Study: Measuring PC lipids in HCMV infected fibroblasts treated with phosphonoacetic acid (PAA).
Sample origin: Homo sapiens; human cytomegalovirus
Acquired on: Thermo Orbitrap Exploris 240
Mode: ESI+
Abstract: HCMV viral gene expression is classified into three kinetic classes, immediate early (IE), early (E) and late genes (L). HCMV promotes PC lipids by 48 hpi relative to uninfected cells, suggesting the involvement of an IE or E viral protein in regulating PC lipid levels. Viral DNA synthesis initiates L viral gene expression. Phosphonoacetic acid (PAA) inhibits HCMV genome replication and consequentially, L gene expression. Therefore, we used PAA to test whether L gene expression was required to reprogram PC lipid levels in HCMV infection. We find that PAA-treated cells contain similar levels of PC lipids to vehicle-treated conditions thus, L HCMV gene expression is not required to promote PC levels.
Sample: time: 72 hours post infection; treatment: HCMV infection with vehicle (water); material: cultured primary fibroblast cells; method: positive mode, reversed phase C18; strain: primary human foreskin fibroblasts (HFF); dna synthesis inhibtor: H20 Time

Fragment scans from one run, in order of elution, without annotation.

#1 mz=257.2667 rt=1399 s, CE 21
strong (>30%): 257.2666
medium (5-30%): 179.8459 234.9277

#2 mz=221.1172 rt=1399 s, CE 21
strong (>30%): 221.1173
medium (5-30%): 89.0330

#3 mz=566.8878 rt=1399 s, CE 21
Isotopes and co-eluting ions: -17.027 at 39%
strong (>30%): 469.4364 388.8949 103.0480 360.2448 234.9686 492.5366 61.8987

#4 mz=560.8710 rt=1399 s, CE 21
strong (>30%): 203.0854
medium (5-30%): 320.7754 186.8989 430.2914

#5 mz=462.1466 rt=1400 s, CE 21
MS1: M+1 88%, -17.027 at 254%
strong (>30%): 264.0635 115.9588 182.8813 122.9988 331.3933 211.2135

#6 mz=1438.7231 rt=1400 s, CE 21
strong (>30%): 203.0851
medium (5-30%): 821.6989 1085.3392 380.2296 1122.1643 150.0426 474.8439

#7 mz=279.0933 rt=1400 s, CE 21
strong (>30%): 149.0233 279.0933
medium (5-30%): 167.0341 57.0699 251.0688 164.8613 97.8895 103.8996 182.9364 68.0282

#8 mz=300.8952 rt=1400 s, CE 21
strong (>30%): 164.9210 148.9784 113.9995

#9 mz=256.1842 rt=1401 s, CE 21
strong (>30%): 256.1842
medium (5-30%): 194.0093
weak (<5%): 50.9374 174.0956

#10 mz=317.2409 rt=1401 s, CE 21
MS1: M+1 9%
strong (>30%): 102.1278
medium (5-30%): 210.2692 215.2073 83.9119 134.0061 238.9698 79.0300 145.0065

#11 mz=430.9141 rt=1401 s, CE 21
strong (>30%): 158.9640
medium (5-30%): 98.9842 249.9987 361.0252 164.8615 249.1109 375.4590 372.1287 90.0682 360.0327

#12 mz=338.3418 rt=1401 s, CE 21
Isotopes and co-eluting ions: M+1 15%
strong (>30%): 338.3419
medium (5-30%): 239.7563 259.7995 213.9732 75.9166 119.1523

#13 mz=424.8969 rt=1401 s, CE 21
strong (>30%): 158.9639 337.1069 424.8953 67.9407 100.1202 310.2295 312.2972

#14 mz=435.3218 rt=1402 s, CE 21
strong (>30%): 414.3144 185.8676 102.1223 373.0560 135.8654 172.0239

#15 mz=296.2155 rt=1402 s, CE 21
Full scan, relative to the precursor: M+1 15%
strong (>30%): 296.2153 207.1855
medium (5-30%): 125.1074 90.9767 128.8512
weak (<5%): 168.0760 251.9924 213.8365

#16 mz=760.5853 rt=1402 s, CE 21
strong (>30%): 299.0608 300.0631 417.0352 301.0589 281.0510 431.0880 355.0689 356.0714 430.0901 283.0485

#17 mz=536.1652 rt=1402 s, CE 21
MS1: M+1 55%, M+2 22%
strong (>30%): 202.0778 536.1653 299.0612
medium (5-30%): 281.0528 149.0455 415.0369 358.7961 208.0236

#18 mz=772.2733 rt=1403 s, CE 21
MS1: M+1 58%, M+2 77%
strong (>30%): 202.0773 772.2741
medium (5-30%): 203.0849 94.8805 430.3587 596.4481 615.0027 358.3607 516.0606 481.6501

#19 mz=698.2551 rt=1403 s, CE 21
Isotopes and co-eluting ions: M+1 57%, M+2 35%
strong (>30%): 698.2557 202.0775 239.0952 369.1216 225.0427 221.0845
medium (5-30%): 295.1021 641.9758 628.3135 489.1532

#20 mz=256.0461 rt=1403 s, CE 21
strong (>30%): 256.0462 194.0092 202.0778
medium (5-30%): 59.8868 116.1484 65.9964

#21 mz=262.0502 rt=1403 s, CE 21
strong (>30%): 202.0776
medium (5-30%): 89.9693 77.0596 51.9858 206.7949

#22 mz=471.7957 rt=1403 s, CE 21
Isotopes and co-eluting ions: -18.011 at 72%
strong (>30%): 202.0778
medium (5-30%): 200.0582 101.9527 121.1398 360.1105

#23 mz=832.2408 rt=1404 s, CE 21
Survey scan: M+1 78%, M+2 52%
strong (>30%): 832.2401 355.0701 202.0777
medium (5-30%): 299.0620 281.0510 221.0849 239.0953 503.1091 415.0370 359.0287

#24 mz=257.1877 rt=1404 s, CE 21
strong (>30%): 257.1876 202.0771
medium (5-30%): 195.0126 224.8298 148.0964 199.1213 68.9493

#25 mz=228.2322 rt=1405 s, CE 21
strong (>30%): 228.2320
medium (5-30%): 101.0145 192.2154 107.0242 104.0799

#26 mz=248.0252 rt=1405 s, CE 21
strong (>30%): 248.0256
medium (5-30%): 174.9732 239.1526 149.8577 182.9039 239.0383 50.0239 204.9561

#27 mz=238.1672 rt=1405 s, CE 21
strong (>30%): 238.1672
medium (5-30%): 132.0890 62.0648 107.0249

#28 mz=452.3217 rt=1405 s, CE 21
strong (>30%): 392.8135 361.7950 406.7917 201.1920 60.9685 225.8277 189.2414 56.0573 313.1573

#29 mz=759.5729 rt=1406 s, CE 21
strong (>30%): 299.0619 281.0517 355.0702 359.0284 300.0629 415.0367 429.0877 149.0453 504.1085 360.0307

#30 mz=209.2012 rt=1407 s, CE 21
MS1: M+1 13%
strong (>30%): 209.2012
weak (<5%): 149.0233 189.2233 49.9743

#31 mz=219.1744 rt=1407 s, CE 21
strong (>30%): 219.1742 203.0849
medium (5-30%): 56.0316 59.9519 52.9083

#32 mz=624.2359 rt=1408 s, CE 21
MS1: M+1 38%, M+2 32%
strong (>30%): 221.0842 624.2347 239.0947 147.1320 598.6586 125.9321

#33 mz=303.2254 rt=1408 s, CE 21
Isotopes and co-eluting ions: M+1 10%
strong (>30%): 203.0849 102.1277
medium (5-30%): 294.6944 115.8389 65.0692

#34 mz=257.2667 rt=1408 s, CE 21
strong (>30%): 257.2668
medium (5-30%): 237.1824 89.9267 60.9932 156.9365 121.0701

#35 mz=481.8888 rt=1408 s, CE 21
strong (>30%): 467.8015

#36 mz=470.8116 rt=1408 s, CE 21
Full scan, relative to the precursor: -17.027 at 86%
strong (>30%): 276.3016 52.9018 150.0612 273.9903 277.0107 167.9657 200.8848

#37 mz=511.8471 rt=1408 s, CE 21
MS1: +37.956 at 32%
strong (>30%): 437.1714 92.0082 276.9433 330.0314 78.1076

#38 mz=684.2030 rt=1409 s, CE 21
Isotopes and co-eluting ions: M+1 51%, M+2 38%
strong (>30%): 684.2024 429.0891 359.0287
medium (5-30%): 355.0697 203.0854 239.0949 221.0844 341.0186 299.0619 225.0430

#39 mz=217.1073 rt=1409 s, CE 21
strong (>30%): 217.1060
medium (5-30%): 155.0706 173.0810 80.9478 179.8445 196.9027

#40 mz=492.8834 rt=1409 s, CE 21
strong (>30%): 102.1276
medium (5-30%): 158.9644 185.0313 234.7543 131.9224 311.3382

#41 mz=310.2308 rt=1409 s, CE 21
strong (>30%): 310.2312 207.1858 125.1074
medium (5-30%): 285.3366 124.1344

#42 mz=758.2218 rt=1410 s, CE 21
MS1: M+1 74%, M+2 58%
strong (>30%): 758.2213
medium (5-30%): 299.0618 355.0692 203.0852 359.0287 429.0881 415.0366 281.0507 503.1060 239.0948

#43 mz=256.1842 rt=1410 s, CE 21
strong (>30%): 256.1842
medium (5-30%): 194.0095 203.0855
weak (<5%): 190.0914 161.1656

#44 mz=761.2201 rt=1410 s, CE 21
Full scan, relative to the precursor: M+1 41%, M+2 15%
strong (>30%): 761.2203
medium (5-30%): 184.0735 297.0164 300.0626 209.8489 282.0520 521.3589 125.1541 166.8476 590.7308

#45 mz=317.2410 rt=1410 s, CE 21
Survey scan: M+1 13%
strong (>30%): 203.0864 102.1279
medium (5-30%): 70.0570 62.9157

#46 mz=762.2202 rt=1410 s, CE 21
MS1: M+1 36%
strong (>30%): 203.0850 762.2187
medium (5-30%): 657.1191 161.0195

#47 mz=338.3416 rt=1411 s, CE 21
strong (>30%): 338.3414
medium (5-30%): 77.9747 256.2631 186.8313 109.8696 237.8692

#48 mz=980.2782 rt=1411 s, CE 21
strong (>30%): 203.0863
medium (5-30%): 980.2761 341.0204 141.8746 131.9066 154.0567 258.1304

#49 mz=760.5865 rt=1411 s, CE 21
strong (>30%): 299.0625 184.0735 300.0619 301.0593 221.0845 760.5784 149.0449 357.0676 281.0511 417.0340

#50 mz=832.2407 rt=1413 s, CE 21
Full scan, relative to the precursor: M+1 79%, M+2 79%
strong (>30%): 832.2409 355.0702
medium (5-30%): 203.0851 299.0613 221.0847 281.0514 239.0951 359.0287 415.0369 285.0083

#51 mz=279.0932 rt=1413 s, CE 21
strong (>30%): 149.0234 279.0936 167.0341
medium (5-30%): 139.1375 62.9230

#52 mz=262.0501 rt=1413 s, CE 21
strong (>30%): 203.0855
medium (5-30%): 81.9055 57.0733 112.8904 239.1852 89.0354

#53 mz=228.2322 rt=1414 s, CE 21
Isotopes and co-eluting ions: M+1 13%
strong (>30%): 228.2321
medium (5-30%): 173.1299 204.1745 172.0708 94.0856

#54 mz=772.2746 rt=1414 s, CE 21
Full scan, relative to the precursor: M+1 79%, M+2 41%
strong (>30%): 772.2717 295.1024 301.2852 517.1101 625.5849

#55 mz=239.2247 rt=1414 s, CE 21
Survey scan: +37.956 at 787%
strong (>30%): 203.0849 102.1278
medium (5-30%): 74.8772 61.0082 71.0006

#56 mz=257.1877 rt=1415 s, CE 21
strong (>30%): 257.1875 202.0775
medium (5-30%): 203.0851 189.8613

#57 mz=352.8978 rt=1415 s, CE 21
strong (>30%): 202.0774
medium (5-30%): 175.2134 252.0748 80.9478 203.0857 72.0471 270.9240 53.0222 141.0179 120.0821

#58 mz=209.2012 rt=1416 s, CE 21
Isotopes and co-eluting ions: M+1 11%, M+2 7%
strong (>30%): 209.2011
medium (5-30%): 202.0778
weak (<5%): 149.0232 151.1851

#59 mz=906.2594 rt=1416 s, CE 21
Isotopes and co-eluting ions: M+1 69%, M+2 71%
strong (>30%): 202.0772 906.2588 429.0861 355.0696
medium (5-30%): 721.5534 99.0473 281.0507 785.3455 515.6175 835.5822

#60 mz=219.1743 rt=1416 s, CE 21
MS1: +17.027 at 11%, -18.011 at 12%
strong (>30%): 219.1742
medium (5-30%): 202.0780 49.9136 48.9061 58.0191 192.1677
